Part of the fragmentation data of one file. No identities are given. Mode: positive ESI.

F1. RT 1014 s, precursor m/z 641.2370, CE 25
strong (>30%): 641.236
weak (<5%): 86.096 110.071

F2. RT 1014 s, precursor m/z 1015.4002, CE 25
strong (>30%): 120.081 230.077 359.119
medium (5-30%): 177.087 177.102 205.097 235.108 244.093 259.092 267.150 295.144 316.112 324.156 332.124 334.140 342.093 352.166 461.167

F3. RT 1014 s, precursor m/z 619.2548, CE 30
strong (>30%): 619.254
weak (<5%): 70.065 103.039 120.081 561.249

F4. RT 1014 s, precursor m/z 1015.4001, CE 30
strong (>30%): 120.081
medium (5-30%): 88.040 102.056 177.088 177.103 187.072 205.098 212.067 213.051 230.078 235.108 241.082 244.093 267.150 298.104 332.125 342.094 359.120

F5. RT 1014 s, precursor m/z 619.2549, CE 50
strong (>30%): 561.249
medium (5-30%): 562.253 619.254
weak (<5%): 239.087 575.265

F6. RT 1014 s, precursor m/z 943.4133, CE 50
strong (>30%): 212.064 455.226 672.296
medium (5-30%): 308.158 311.132 326.184 341.106 383.206 412.143 466.154 468.205 481.205 483.221 525.228 538.187 569.269 583.286 615.274

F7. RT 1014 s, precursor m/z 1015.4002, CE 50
strong (>30%): 120.081
medium (5-30%): 70.029 84.045 87.056 88.040 102.056 103.055 130.066 143.046 177.103 185.056 187.072 195.041 213.051 230.078 241.083 245.092
weak (<5%): 212.067

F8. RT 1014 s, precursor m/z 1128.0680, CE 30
strong (>30%): 70.066 173.129 201.124 233.129 261.124 332.161
medium (5-30%): 86.097 101.071 110.072 136.076 141.103 169.098 266.125 272.161 349.187 403.198 460.219 575.246

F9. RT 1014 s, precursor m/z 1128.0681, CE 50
strong (>30%): 70.066 110.072 136.076 173.129 233.129
medium (5-30%): 84.045 84.081 86.097 101.071 129.103 141.103 155.093 169.097 201.124 235.083 252.109 261.124 332.160

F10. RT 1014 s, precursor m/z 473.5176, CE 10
strong (>30%): 187.071 473.517
medium (5-30%): 141.066 159.076 188.075 274.103 467.513 467.848 468.182
weak (<5%): 72.081 432.026

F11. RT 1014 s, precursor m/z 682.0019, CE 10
strong (>30%): 682.002
weak (<5%): 395.227 412.254 544.918 675.998 676.331 676.664 676.997

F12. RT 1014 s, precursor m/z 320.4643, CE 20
strong (>30%): 72.081
medium (5-30%): 55.054 120.081 255.875 255.987
weak (<5%): 70.029 73.084 80.948 118.086 173.056 273.885 273.998

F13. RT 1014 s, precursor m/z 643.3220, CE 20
strong (>30%): 173.128 201.123
medium (5-30%): 86.096 174.132 201.087 272.160 401.203
weak (<5%): 202.127 322.188

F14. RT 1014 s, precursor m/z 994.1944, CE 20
strong (>30%): 994.194
medium (5-30%): 239.114 352.198 423.235
weak (<5%): 195.088 222.087 240.118 257.981 350.183 353.201 424.238 926.495 926.829 927.162 988.189 988.521 988.855 989.187

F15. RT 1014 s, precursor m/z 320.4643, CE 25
strong (>30%): 72.081
medium (5-30%): 55.054 70.029 86.096 120.081 255.874
weak (<5%): 73.084 173.056 250.981 255.988

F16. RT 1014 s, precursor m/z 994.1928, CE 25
strong (>30%): 239.114 352.198 423.235 994.195
medium (5-30%): 167.093 195.088 211.119 222.088 240.118 350.182 353.202 424.238 926.494 926.829 927.163 988.189 988.522 988.855

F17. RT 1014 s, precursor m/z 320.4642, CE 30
strong (>30%): 72.081
medium (5-30%): 55.054 70.029 86.096 120.081
weak (<5%): 73.084 80.948 173.056 232.970 235.108 250.980 255.874

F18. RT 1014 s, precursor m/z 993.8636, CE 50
strong (>30%): 70.061 84.076 110.067 122.067 129.098 167.089 195.084 239.110
medium (5-30%): 86.092 136.071 150.062 166.057 193.104 211.115 221.100 222.083 233.125 352.195

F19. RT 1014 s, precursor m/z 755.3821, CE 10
strong (>30%): 755.383 755.633
weak (<5%): 755.138

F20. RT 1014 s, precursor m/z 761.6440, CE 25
strong (>30%): 263.137 577.274 577.775 761.644
medium (5-30%): 70.062 72.078 110.069 264.140 421.699 480.207 527.740 528.241 578.277 706.411 706.913
weak (<5%): 528.741 725.126 757.639

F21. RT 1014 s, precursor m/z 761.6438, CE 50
strong (>30%): 70.062 110.068
medium (5-30%): 72.078 86.057 86.094 120.078 155.079 263.137 287.148 304.175 310.138
weak (<5%): 71.065 115.084 171.074 209.101 213.085 245.126 350.144

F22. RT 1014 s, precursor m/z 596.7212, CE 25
strong (>30%): 596.721
medium (5-30%): 195.086 239.112 352.197 576.511 576.711 576.911 577.112 593.318 593.518 593.718
weak (<5%): 167.091 222.085 524.547 524.799 586.511 593.118 593.918

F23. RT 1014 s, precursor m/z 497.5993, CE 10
strong (>30%): 136.076 423.235 497.600
medium (5-30%): 70.065 198.124 212.121 328.182 328.683 342.179 342.681 352.198 424.237 456.100 494.765 494.932 495.100
weak (<5%): 261.149 385.696

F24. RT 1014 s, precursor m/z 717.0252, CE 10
strong (>30%): 717.026 717.192 717.359 717.525

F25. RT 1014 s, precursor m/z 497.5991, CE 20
strong (>30%): 70.065 136.076 198.124 352.198 423.235
medium (5-30%): 137.079 204.098 239.114 328.181 350.182 353.202 424.238 447.235
weak (<5%): 71.069 86.097 90.055 212.121 261.149

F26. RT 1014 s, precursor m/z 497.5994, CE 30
strong (>30%): 70.065 136.076 239.114 352.198 423.235
medium (5-30%): 84.081 86.097 90.055 102.055 115.050 127.050 129.102 147.077 198.124 204.098 233.129 350.182 424.238

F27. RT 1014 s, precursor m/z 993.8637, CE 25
strong (>30%): 239.110 352.194 423.232 993.863
medium (5-30%): 195.083 222.083 240.113 350.179 353.197 424.235 988.188 988.524 988.856
weak (<5%): 80.943 167.089 211.115 888.485 989.185

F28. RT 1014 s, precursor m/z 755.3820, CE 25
strong (>30%): 239.114 755.383
medium (5-30%): 195.088 222.088 352.198 423.235 704.860 705.111 744.876 750.880 751.130 751.380 751.630 751.880
weak (<5%): 240.118 357.072 704.611 744.625

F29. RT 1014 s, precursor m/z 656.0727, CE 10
strong (>30%): 656.073 656.323
weak (<5%): 655.386

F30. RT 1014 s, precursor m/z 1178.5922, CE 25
strong (>30%): 173.129 201.124 233.129 261.124 272.161 332.161 575.246
medium (5-30%): 70.066 278.151 300.156 310.177 369.214 403.198 460.219 585.304 603.313 660.357 797.416

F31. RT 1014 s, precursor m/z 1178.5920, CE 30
strong (>30%): 70.066 173.129 201.124 233.129 261.124 332.161
medium (5-30%): 86.097 101.072 110.072 136.076 169.098 254.150 272.161 300.156 349.187 403.198 460.219 575.246

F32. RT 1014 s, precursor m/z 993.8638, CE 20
strong (>30%): 993.864
medium (5-30%): 239.110 352.194 423.232
weak (<5%): 80.943 82.940 888.489 888.819 988.524

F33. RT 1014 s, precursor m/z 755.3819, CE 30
strong (>30%): 239.114 352.198
medium (5-30%): 86.097 110.072 147.077 166.061 167.093 195.088 211.119 222.087 240.118 350.182 353.202 357.072 423.235 755.383
weak (<5%): 221.104 462.182

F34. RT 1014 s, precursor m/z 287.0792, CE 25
strong (>30%): 155.034
medium (5-30%): 240.910 287.079
weak (<5%): 156.037 241.002

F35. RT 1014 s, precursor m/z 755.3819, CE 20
strong (>30%): 755.383
medium (5-30%): 239.114 750.879 751.130 751.379 751.629
weak (<5%): 195.088 222.087 352.198 357.072 423.236 704.608 705.110 705.361 744.626 744.875 751.879 752.129

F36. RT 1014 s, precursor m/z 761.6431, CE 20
strong (>30%): 761.643
medium (5-30%): 263.137 577.274 577.775 578.278
weak (<5%): 70.062 72.078 80.945 110.068 264.140 421.698 527.739 528.241 578.776 706.413 757.392 757.642 758.138

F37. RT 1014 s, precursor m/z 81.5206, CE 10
strong (>30%): 56.965
medium (5-30%): 79.018

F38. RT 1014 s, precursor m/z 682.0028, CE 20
strong (>30%): 86.094 242.148 263.137 299.170 367.233 412.254 544.919 545.253 675.998 676.333 676.667 682.002
medium (5-30%): 214.153 384.259 395.226 545.587 577.274 677.001

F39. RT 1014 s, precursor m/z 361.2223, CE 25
strong (>30%): 109.065 123.080 289.180
medium (5-30%): 70.065 124.952 127.075 135.003 165.091 175.112 179.107 193.122 217.122 217.143 235.133 255.989 271.169 274.000 307.190

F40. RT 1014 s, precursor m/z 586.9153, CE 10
strong (>30%): 586.915
weak (<5%): 524.780

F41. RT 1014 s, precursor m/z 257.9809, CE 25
strong (>30%): 62.982 104.107 125.936 194.019
medium (5-30%): 57.070 81.070 84.960 86.096 89.060 95.086 127.123 155.034 157.133 166.024 184.133 212.201 230.139 257.981

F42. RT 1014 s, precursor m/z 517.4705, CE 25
strong (>30%): 86.094 89.058 103.073 120.079 129.100 133.084 136.074 147.100 316.149 455.771
medium (5-30%): 59.047 74.058 84.042 101.069 177.110 187.106 510.466 511.291

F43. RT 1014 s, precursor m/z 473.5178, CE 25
strong (>30%): 72.081 141.066 159.077 187.071
medium (5-30%): 60.045 88.039 103.039 115.087 118.086 133.086 142.069 188.075
weak (<5%): 89.060 102.055 145.061 160.080 175.108 274.103

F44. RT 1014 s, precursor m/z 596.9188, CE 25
strong (>30%): 239.114 596.920
medium (5-30%): 90.055 166.061 167.093 195.088 204.098 211.119 222.088 240.118 352.198 423.236 525.047 576.710 576.910 577.109 593.318 593.518

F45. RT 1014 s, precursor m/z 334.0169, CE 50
strong (>30%): 56.965 178.017 180.033 196.028 198.044 208.028 224.023
medium (5-30%): 84.959 160.007 162.022 190.017 206.012 226.038 242.033
weak (<5%): 83.975 192.911 214.038 216.054

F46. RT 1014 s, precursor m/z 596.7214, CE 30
strong (>30%): 195.086 239.112 576.711 596.721
medium (5-30%): 70.063 86.094 90.052 110.069 157.131 166.059 167.091 211.117 222.085 240.116 352.197 576.512 576.912 577.113

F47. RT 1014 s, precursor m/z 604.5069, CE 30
strong (>30%): 195.088 239.114 279.134
medium (5-30%): 70.066 86.097 110.072 157.134 166.061 167.093 185.129 211.119 221.104 222.088 240.118 264.269 352.198 357.072 586.593

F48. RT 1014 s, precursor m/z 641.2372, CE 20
strong (>30%): 641.236

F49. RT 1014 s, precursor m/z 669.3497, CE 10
strong (>30%): 669.349
weak (<5%): 50.034 68.024 178.230 220.108 286.906 363.086 367.836 367.862 652.511 655.582 658.516 662.018 666.512

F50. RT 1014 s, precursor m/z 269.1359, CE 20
strong (>30%): 269.136
medium (5-30%): 206.012 224.023
weak (<5%): 57.070 71.086 81.070 95.085 109.101 121.101 135.117 186.923 188.002 201.007 204.933 219.018 229.002 246.993 251.201

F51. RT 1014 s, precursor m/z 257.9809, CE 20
strong (>30%): 62.982 194.019
medium (5-30%): 89.060 104.107 125.936 126.944 127.123 155.034 157.134 166.024 230.139 235.015 257.981
weak (<5%): 57.070 86.096 192.982 195.022 235.913

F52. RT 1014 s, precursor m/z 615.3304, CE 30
strong (>30%): 72.081 86.096 129.102
medium (5-30%): 70.065 84.044 84.081 88.039 101.071 102.055 110.071 173.128 185.165 187.107 204.134 242.186 259.093 317.219 328.198

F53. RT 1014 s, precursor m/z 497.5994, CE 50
strong (>30%): 70.065 84.081 136.076
medium (5-30%): 60.045 70.029 84.045 86.097 90.055 91.054 102.055 110.072 119.049 129.102 147.077 167.093 195.088 239.114 352.198

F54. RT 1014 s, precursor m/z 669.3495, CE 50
strong (>30%): 70.065 84.045 84.081 86.097 102.055 110.072 129.103
medium (5-30%): 101.071 115.087 131.118 155.082 173.092 183.149 201.087 215.139 240.135 241.082 267.109

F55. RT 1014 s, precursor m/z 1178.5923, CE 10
strong (>30%): 1178.592
weak (<5%): 85.042 129.143 133.821 348.072 594.177 755.484 798.814 909.145 1108.744

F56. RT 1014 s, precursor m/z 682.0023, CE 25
strong (>30%): 86.094 214.153 242.148 263.137 299.170 412.254 544.919 545.253 675.998 676.332
medium (5-30%): 367.233 384.259 394.244 480.208 545.586 577.274 577.776 676.666

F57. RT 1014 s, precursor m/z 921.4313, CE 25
strong (>30%): 86.096 120.080 185.128 217.096 235.107 258.108 289.150 292.129 314.170 320.124 354.177 400.182 405.213 418.193 433.208 476.250 489.230 504.245

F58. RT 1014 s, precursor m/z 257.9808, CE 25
strong (>30%): 62.981 125.936 194.019
medium (5-30%): 84.960 102.970 126.943 155.034 166.024 192.911 193.990 217.005 235.015 257.981
weak (<5%): 89.060 192.982 210.921 212.000 225.886

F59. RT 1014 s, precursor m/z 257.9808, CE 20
strong (>30%): 62.982 194.019 257.981
medium (5-30%): 84.960 125.936 126.943 155.034 166.024 193.990 217.005 235.015
weak (<5%): 195.022 235.913

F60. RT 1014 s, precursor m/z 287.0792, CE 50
strong (>30%): 56.965 84.960
medium (5-30%): 55.934 102.970 116.986 120.981 134.060 134.996 146.996 148.899 149.012 155.034 158.996 166.909 177.007 184.920 193.990 196.028

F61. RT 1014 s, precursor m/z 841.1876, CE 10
strong (>30%): 841.188 841.438

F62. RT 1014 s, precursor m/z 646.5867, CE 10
strong (>30%): 646.586 646.837

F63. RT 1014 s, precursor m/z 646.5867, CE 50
strong (>30%): 70.064 84.080 110.070 120.080 129.101 136.075
medium (5-30%): 84.043 86.095 130.105 187.107 199.107 201.086 225.098 226.154 227.102 299.138 316.150 352.161

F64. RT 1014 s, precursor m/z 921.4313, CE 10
strong (>30%): 921.430
weak (<5%): 272.172 371.240 418.191 489.229 633.287

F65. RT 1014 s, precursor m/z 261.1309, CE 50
strong (>30%): 56.964 84.959 129.902 165.923
medium (5-30%): 55.933 93.057 102.970 106.064 111.891 133.016 135.032 143.881 147.913 153.043 183.934 193.918 206.950 261.131

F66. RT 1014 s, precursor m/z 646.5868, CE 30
strong (>30%): 110.070 120.080 129.101 226.154 316.149
medium (5-30%): 70.064 84.043 84.079 86.095 101.070 136.074 187.107 199.107 227.102 299.138 317.153 352.161 541.298

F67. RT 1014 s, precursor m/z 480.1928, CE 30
strong (>30%): 72.080 394.168 402.147 430.658 431.160 480.192
medium (5-30%): 70.028 120.080 304.154 345.135 379.145 393.142 394.670 421.653 428.679 431.661 451.682 452.184

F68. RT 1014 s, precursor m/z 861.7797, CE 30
strong (>30%): 110.069 129.100 226.153 227.101 316.149 352.160
medium (5-30%): 70.063 84.078 120.079 136.074 187.106 199.106 201.085 225.096 317.152 334.149 439.193 541.297

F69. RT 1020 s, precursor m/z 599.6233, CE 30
strong (>30%): 86.096 136.075 191.066
medium (5-30%): 76.039 88.039 102.054 110.023 156.029 173.055 229.118
weak (<5%): 69.069 70.065 87.099 129.102 131.044 201.123 223.107 243.133

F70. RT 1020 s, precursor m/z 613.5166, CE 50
strong (>30%): 70.065 84.045 84.081 86.097 110.071
medium (5-30%): 56.050 101.071 102.055 115.087 129.066 129.102 141.066 167.082 183.149 187.071 197.128 215.139 273.119

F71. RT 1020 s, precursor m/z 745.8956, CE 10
strong (>30%): 745.896 746.146
weak (<5%): 745.648

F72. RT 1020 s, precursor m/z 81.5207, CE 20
strong (>30%): 56.965
medium (5-30%): 79.018
weak (<5%): 54.034

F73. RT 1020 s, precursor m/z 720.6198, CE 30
strong (>30%): 166.053 173.092 201.087 277.085
medium (5-30%): 56.050 70.065 74.024 75.026 84.045 84.081 86.097 102.055 149.027 183.149 211.144 213.087 259.075 295.096

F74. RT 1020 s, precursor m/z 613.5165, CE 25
strong (>30%): 70.065 84.045 86.097 101.071 102.055 187.072 197.129 215.139 290.146 353.182 421.186 550.229
medium (5-30%): 115.087 141.066 159.077 183.149 225.123 473.718

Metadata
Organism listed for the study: Homo sapiens
Project: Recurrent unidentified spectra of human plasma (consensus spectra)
